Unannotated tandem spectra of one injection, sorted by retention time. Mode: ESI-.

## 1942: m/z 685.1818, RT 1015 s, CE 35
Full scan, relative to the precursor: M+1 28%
Major, >25%: 667.219 | Moderate, 5-25%: 343.064,581.235,521.300,539.056,625.292,321.147,345.080 | Minor, <5%: 303.128,363.081,217.049,624.557,550.798,513.270,508.883

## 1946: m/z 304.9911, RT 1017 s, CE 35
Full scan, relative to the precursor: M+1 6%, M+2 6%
Major, >25%: 132.929 | Moderate, 5-25%: 115.006 | Minor, <5%: 244.964

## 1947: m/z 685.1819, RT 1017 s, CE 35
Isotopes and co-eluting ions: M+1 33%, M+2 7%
Major, >25%: 667.227,521.235 | Moderate, 5-25%: 581.162,343.074,625.210,303.194,539.156,345.201,321.047,363.154 | Minor, <5%: 509.046,550.966,437.232,513.190,479.402

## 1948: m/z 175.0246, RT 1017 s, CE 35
Major, >25%: 114.980 | Moderate, 5-25%: 70.892,112.898 | Minor, <5%: 85.013,130.844,100.902,126.901,72.994,86.916,128.902,58.989

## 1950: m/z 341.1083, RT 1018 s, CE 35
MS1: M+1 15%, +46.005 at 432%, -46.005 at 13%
Major, >25%: 179.040 | Moderate, 5-25%: 160.990,112.978,295.209,143.055,118.952 | Minor, <5%: 100.990,130.969,148.955,133.008,280.994,124.955,266.050,297.345,323.269

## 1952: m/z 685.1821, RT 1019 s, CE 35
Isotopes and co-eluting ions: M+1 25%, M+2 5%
Major, >25%: 667.209 | Moderate, 5-25%: 343.067,521.198,581.288,625.310,539.060,321.205,345.150,303.106 | Minor, <5%: 363.236,217.063,479.143,551.039,509.131

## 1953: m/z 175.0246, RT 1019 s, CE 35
Major, >25%: 114.891 | Moderate, 5-25%: 70.987,113.044 | Minor, <5%: 85.015,130.989,126.859,100.983,72.994,58.977

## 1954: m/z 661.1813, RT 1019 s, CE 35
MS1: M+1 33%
Major, >25%: 629.253,471.285,585.364,643.281 | Moderate, 5-25%: 567.224,513.094,619.234,453.103,601.332 | Minor, <5%: 495.278,611.291,411.241,617.379,535.365,435.394,429.229,525.365,553.362

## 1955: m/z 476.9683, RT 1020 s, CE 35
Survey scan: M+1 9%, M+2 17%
Major, >25%: 305.041,343.019 | Minor, <5%: 303.206,458.956,378.746,375.176,434.954,280.137,133.965

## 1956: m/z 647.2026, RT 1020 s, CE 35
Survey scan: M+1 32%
Major, >25%: 605.313,587.352,615.368,415.226 | Moderate, 5-25%: 283.128,265.137,397.165,573.288,555.205,305.115,586.224,629.199,597.281 | Minor, <5%: 512.970,359.028,537.308,379.009,529.227

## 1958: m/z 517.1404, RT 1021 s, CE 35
Major, >25%: 382.876,401.142,341.082 | Moderate, 5-25%: 473.916,473.002,321.232,175.097,293.293,343.414

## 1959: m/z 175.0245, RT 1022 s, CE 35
Major, >25%: 114.975 | Moderate, 5-25%: 70.990,113.049 | Minor, <5%: 84.886,101.023,130.937,126.976,72.941,58.914

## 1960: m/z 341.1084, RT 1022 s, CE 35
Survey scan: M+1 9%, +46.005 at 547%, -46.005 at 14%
Major, >25%: 179.073,142.955 | Moderate, 5-25%: 112.990,160.901,118.981,295.146,100.968,323.194,124.982,149.057 | Minor, <5%: 281.041,132.972,207.200,115.044,296.691,172.965,309.086,164.976

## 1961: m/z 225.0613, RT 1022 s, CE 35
Major, >25%: 181.084 | Moderate, 5-25%: 182.907 | Minor, <5%: 185.062,209.142,123.121,179.162,190.231,167.183

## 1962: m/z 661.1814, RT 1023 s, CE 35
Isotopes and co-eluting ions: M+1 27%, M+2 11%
Major, >25%: 629.205,471.284,585.324,643.250 | Moderate, 5-25%: 567.264,601.224,513.243,619.295,411.352,495.274 | Minor, <5%: 453.096,434.995,611.225,403.164,630.146,393.110,526.985,429.167

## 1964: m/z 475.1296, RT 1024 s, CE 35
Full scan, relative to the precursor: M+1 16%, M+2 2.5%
Major, >25%: 133.029,458.130,402.946,457.251 | Moderate, 5-25%: 431.103,371.043,385.259,251.072,346.923,341.119,358.970,428.861,357.415,327.051,299.275,312.964,454.967 | Minor, <5%: 386.899

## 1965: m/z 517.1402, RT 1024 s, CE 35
Major, >25%: 383.104,174.995,387.314,176.897,498.893,457.033,337.277 | Moderate, 5-25%: 318.828,400.951

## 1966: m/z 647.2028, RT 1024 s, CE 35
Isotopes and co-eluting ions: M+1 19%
Major, >25%: 605.308,587.360,615.334,415.131 | Moderate, 5-25%: 265.047,397.400,305.142,283.099,573.440,511.409,512.959,529.334,555.417,597.362,569.375 | Minor, <5%: 455.230,379.167,514.263

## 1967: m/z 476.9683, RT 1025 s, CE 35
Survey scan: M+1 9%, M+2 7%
Major, >25%: 304.987,343.061 | Minor, <5%: 358.897,361.311,458.828,347.244,388.273,311.156,379.103,360.234,344.348,433.003,315.223,393.013

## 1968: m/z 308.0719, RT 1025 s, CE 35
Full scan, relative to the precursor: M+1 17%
Major, >25%: 272.155,254.131,290.180 | Moderate, 5-25%: 179.065,142.999,161.994,127.923,210.117 | Minor, <5%: 134.060,132.998,281.203,242.238,197.119,228.286,215.076,184.977,261.861

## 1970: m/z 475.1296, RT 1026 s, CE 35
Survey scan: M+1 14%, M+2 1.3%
Major, >25%: 457.087,133.057,333.117,341.049,347.283,399.020,456.387 | Moderate, 5-25%: 303.315,261.143,345.267,324.226,413.178,353.424,358.868,371.014,375.271 | Minor, <5%: 299.195,427.869

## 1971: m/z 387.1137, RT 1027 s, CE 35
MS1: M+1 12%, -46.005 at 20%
Major, >25%: 341.184

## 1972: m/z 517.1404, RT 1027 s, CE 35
Major, >25%: 383.050,345.040,235.049,389.146,498.148 | Moderate, 5-25%: 472.976,499.023,427.202,475.446,248.996

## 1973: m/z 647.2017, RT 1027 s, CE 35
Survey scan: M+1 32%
Major, >25%: 587.337,605.349,615.349 | Moderate, 5-25%: 415.276,397.241,555.363,379.332,573.246,283.122,305.081,265.183,529.213 | Minor, <5%: 513.026,629.555,319.048,215.056,514.483,511.215

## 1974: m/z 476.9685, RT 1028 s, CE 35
Major, >25%: 305.012,343.019 | Minor, <5%: 387.135,441.372,430.950,373.144,379.046,415.436,435.255,225.021,459.270,315.137,311.038,282.999,341.056,393.186

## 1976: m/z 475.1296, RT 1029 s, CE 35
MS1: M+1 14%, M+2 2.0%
Major, >25%: 340.888,457.172,132.956,333.183,412.932,347.092,303.355,445.215 | Moderate, 5-25%: 385.269,430.526,175.085,302.737,428.961,438.907,312.881,374.864,370.830,286.281

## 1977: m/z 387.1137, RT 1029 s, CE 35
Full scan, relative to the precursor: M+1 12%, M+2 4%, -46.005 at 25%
Major, >25%: 341.160

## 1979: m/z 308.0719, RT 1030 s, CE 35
Major, >25%: 272.146,254.064,290.091 | Moderate, 5-25%: 179.073,127.991,162.003,143.063 | Minor, <5%: 210.203,197.177,132.982,215.203,242.037,281.249,145.990

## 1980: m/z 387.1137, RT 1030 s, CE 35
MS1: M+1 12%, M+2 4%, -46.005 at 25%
Major, >25%: 342.109 | Minor, <5%: 174.852,370.153

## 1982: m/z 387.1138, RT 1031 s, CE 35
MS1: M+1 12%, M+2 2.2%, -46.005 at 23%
Major, >25%: 341.152

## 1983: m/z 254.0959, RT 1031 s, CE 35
Major, >25%: 208.091,210.079 | Moderate, 5-25%: 135.910,179.112,152.153,192.114,221.866 | Minor, <5%: 227.287

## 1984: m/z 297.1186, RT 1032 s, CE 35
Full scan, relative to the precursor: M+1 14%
Major, >25%: 251.183 | Minor, <5%: 134.854,279.025,223.236,267.045,199.118

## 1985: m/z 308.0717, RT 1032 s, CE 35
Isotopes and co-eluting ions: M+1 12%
Major, >25%: 272.116,254.150,290.154 | Moderate, 5-25%: 179.019,161.897,128.009,143.040,210.163 | Minor, <5%: 214.909,197.098,146.067,233.131,242.121,166.954

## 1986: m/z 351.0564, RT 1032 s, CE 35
Major, >25%: 175.073 | Moderate, 5-25%: 307.057 | Minor, <5%: 304.989,127.044,133.148,333.032,263.257,315.007,247.027,179.009,265.122,171.101,267.224,114.959,245.250

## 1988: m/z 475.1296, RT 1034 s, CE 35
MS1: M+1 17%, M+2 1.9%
Major, >25%: 378.110,342.035,133.995,428.250 | Moderate, 5-25%: 341.392,233.946,429.800,317.058,372.148,457.769,389.026,347.859,167.197,386.383,191.197

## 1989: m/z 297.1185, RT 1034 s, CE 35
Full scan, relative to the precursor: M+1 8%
Major, >25%: 251.135 | Minor, <5%: 252.875,159.002,135.027,267.863,224.846

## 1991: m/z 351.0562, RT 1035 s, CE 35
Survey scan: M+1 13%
Major, >25%: 175.061 | Moderate, 5-25%: 307.108,171.041,332.897 | Minor, <5%: 305.000,279.265,114.855,261.100,235.062,126.960,255.123,189.038,263.328

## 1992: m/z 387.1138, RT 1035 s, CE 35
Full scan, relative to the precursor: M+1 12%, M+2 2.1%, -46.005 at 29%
Major, >25%: 342.269 | Moderate, 5-25%: 341.196 | Minor, <5%: 346.161,370.482

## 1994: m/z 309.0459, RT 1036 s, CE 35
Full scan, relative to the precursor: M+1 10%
Major, >25%: 132.953,272.111,254.056,290.045 | Moderate, 5-25%: 291.008,175.057,255.111,273.200,161.871,179.087,128.006,143.020 | Minor, <5%: 114.966,281.233,210.176,242.011,180.055,171.008

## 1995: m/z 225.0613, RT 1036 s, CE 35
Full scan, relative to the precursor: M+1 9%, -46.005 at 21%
Major, >25%: 178.977 | Minor, <5%: 180.983,119.015,194.878

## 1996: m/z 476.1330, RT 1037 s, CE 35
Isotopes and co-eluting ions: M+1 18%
Major, >25%: 341.839,341.225,372.141,378.071,191.149 | Moderate, 5-25%: 389.205,459.280,310.090,332.986,324.772,308.227,370.132,346.966

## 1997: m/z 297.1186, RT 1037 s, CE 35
Major, >25%: 251.143 | Minor, <5%: 88.995,279.077,118.961,174.996,253.034,142.930,160.983,223.206

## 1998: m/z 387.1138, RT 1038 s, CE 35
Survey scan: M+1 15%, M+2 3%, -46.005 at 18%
Major, >25%: 342.166 | Moderate, 5-25%: 341.325

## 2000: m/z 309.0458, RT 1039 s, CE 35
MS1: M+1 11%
Major, >25%: 132.901,272.135,254.064,290.065 | Moderate, 5-25%: 291.050,273.167,174.912,255.181,179.055,115.058,128.102,161.857 | Minor, <5%: 142.960,210.073,171.079,146.011,143.936,281.250

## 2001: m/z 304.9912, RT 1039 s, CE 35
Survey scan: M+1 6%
Major, >25%: 132.898 | Moderate, 5-25%: 114.900 | Minor, <5%: 245.094

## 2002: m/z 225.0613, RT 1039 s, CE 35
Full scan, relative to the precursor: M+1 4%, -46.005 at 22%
Major, >25%: 179.040 | Minor, <5%: 181.174,165.042,88.949

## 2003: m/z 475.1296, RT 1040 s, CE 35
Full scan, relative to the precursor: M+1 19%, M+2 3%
Major, >25%: 429.891,457.892,341.848,205.248,299.889,432.009 | Moderate, 5-25%: 392.053,175.197,239.875,304.319,359.871,389.225,372.093,347.199,378.158

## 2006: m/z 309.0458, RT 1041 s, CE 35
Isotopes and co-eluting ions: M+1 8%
Major, >25%: 132.942,272.138,254.063,290.016 | Moderate, 5-25%: 291.137,175.065,273.136,255.153,179.019,143.035,114.943,128.003,162.031 | Minor, <5%: 210.157,180.104,215.157,263.088,215.841

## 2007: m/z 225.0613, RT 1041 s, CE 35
Major, >25%: 178.949 | Minor, <5%: 163.202,206.905

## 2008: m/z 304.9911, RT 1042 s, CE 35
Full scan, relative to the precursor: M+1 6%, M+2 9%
Major, >25%: 132.905 | Moderate, 5-25%: 114.992 | Minor, <5%: 245.019,259.057,287.104

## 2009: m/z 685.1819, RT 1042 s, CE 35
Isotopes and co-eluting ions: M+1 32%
Major, >25%: 667.269,521.243 | Moderate, 5-25%: 581.202,343.042,625.241,303.033,321.082,538.987 | Minor, <5%: 345.009,363.246,217.126,509.094,437.271,479.101

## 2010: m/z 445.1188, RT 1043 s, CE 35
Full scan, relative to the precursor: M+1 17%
Major, >25%: 346.987,399.134,426.867,269.028,273.185,329.079,381.182,341.315 | Moderate, 5-25%: 333.286,311.060,280.290,168.847,370.972,236.978,177.056,133.040,401.178,360.806

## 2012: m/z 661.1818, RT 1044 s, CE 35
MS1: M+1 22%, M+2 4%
Major, >25%: 629.347,471.295,585.212 | Moderate, 5-25%: 643.316,513.201,601.386,567.245,619.388,453.220,495.286 | Minor, <5%: 435.240,411.140,381.235,543.363,611.216,553.139,587.432,549.477

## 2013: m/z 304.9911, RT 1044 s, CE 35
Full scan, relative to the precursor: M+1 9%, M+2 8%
Major, >25%: 132.936 | Moderate, 5-25%: 114.955 | Minor, <5%: 244.938

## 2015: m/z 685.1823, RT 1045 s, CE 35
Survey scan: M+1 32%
Major, >25%: 667.267 | Moderate, 5-25%: 581.236,521.186,625.212,343.046,539.264,345.148,303.137,321.040 | Minor, <5%: 363.200,479.273,240.879,509.250,461.098,643.238

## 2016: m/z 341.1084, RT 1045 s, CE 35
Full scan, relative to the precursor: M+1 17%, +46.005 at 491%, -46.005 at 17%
Major, >25%: 179.025,161.001 | Moderate, 5-25%: 118.954,143.015,112.944,130.966 | Minor, <5%: 100.921,323.122,132.962,295.244,148.974,297.062,124.973,174.991,313.193

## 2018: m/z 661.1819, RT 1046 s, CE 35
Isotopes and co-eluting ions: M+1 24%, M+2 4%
Major, >25%: 629.259,471.246,585.314,643.264 | Moderate, 5-25%: 513.251,601.312,567.191,619.446,453.311,411.251,435.242 | Minor, <5%: 495.270,429.173,617.551,403.217,587.285,381.221,393.255

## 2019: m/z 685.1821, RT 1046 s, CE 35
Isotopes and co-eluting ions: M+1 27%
Major, >25%: 667.242 | Moderate, 5-25%: 521.218,581.328,625.227,539.174,343.078,344.998,321.121,363.090 | Minor, <5%: 303.098,479.058,509.104,216.931,550.932

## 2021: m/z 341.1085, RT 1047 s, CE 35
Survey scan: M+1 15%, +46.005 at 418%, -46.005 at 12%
Major, >25%: 178.922 | Moderate, 5-25%: 143.019,113.012,161.131,118.975,295.266,100.992,130.943,323.002 | Minor, <5%: 280.886,124.862,165.118,305.361,148.982,175.055,256.970,173.926

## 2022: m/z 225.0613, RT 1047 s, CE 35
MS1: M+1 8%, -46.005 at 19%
Major, >25%: 181.101 | Minor, <5%: 139.099

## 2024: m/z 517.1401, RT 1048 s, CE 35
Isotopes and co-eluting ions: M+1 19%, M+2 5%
Major, >25%: 175.030,343.256,499.544,498.771,302.837 | Moderate, 5-25%: 383.057,341.045,355.212,320.393,389.118,500.333,416.855

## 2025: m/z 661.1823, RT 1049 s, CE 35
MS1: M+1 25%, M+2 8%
Major, >25%: 629.272,471.249,585.328,643.324 | Moderate, 5-25%: 601.249,513.241,619.388,567.208,453.265,495.325,411.257 | Minor, <5%: 435.249,525.400,393.317,611.232,381.128,587.366,535.282

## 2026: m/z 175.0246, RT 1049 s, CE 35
Major, >25%: 114.981 | Moderate, 5-25%: 112.987,70.973 | Minor, <5%: 84.957,130.880,58.949,100.968,126.906,86.970

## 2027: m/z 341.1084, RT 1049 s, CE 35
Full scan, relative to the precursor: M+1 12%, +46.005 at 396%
Major, >25%: 179.006 | Moderate, 5-25%: 160.987,113.005,143.009,118.922,100.979 | Minor, <5%: 295.167,323.229,149.126,130.958,125.056,255.078,322.351,165.006

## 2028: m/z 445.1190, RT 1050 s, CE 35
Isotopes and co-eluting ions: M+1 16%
Major, >25%: 341.118,347.142,399.165,268.699,311.086,316.026,355.077,401.213,426.901 | Moderate, 5-25%: 176.903,242.092,359.937,309.089,381.259,132.939,231.958,303.048,362.013

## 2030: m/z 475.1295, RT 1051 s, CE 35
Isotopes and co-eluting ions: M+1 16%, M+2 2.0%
Major, >25%: 303.062,385.195,371.062,347.167,431.173 | Moderate, 5-25%: 341.275,429.055,400.848,352.061,369.090,374.045,299.104,132.845,376.837,343.026,457.277,313.202,439.364

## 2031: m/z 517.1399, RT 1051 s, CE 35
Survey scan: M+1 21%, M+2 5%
Major, >25%: 174.940,337.249,383.037 | Moderate, 5-25%: 499.022,343.302,454.962,441.005,417.007,419.109 | Minor, <5%: 392.916,375.033,345.063

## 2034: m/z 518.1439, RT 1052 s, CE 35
Major, >25%: 236.107,383.707,174.931,338.394

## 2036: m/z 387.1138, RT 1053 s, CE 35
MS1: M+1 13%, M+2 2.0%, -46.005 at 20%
Major, >25%: 341.162

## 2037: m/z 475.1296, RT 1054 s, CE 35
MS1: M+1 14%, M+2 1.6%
Major, >25%: 333.107,303.068,132.880,457.184,358.991,456.247,428.836,385.045,307.295 | Moderate, 5-25%: 299.259,407.047,331.009,402.955,371.059,279.027,280.870,318.855,300.684

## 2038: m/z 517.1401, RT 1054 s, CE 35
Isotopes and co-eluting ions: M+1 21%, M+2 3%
Major, >25%: 174.960 | Moderate, 5-25%: 401.052,470.961,444.874,389.340,428.848,341.261,382.774 | Minor, <5%: 303.162

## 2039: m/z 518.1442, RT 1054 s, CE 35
Major, >25%: 500.220,383.862,336.134,358.364 | Moderate, 5-25%: 456.302,175.040,175.980,417.303,411.742

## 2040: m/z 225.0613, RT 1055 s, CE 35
Major, >25%: 181.060 | Minor, <5%: 209.052,198.859,73.078

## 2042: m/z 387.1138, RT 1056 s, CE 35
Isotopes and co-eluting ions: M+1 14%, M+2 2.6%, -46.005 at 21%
Major, >25%: 341.212

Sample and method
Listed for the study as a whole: Petroselinum crispum, blank sample
Instrument: LTQ-FT (Thermo Fisher Scientific)
This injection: tissue: shoot; cultivar: Paramount; treatment: cultivation shelf grown, 34S labeled; organism: Petroselinum crispum
Data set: LC-MS analysis of parsley
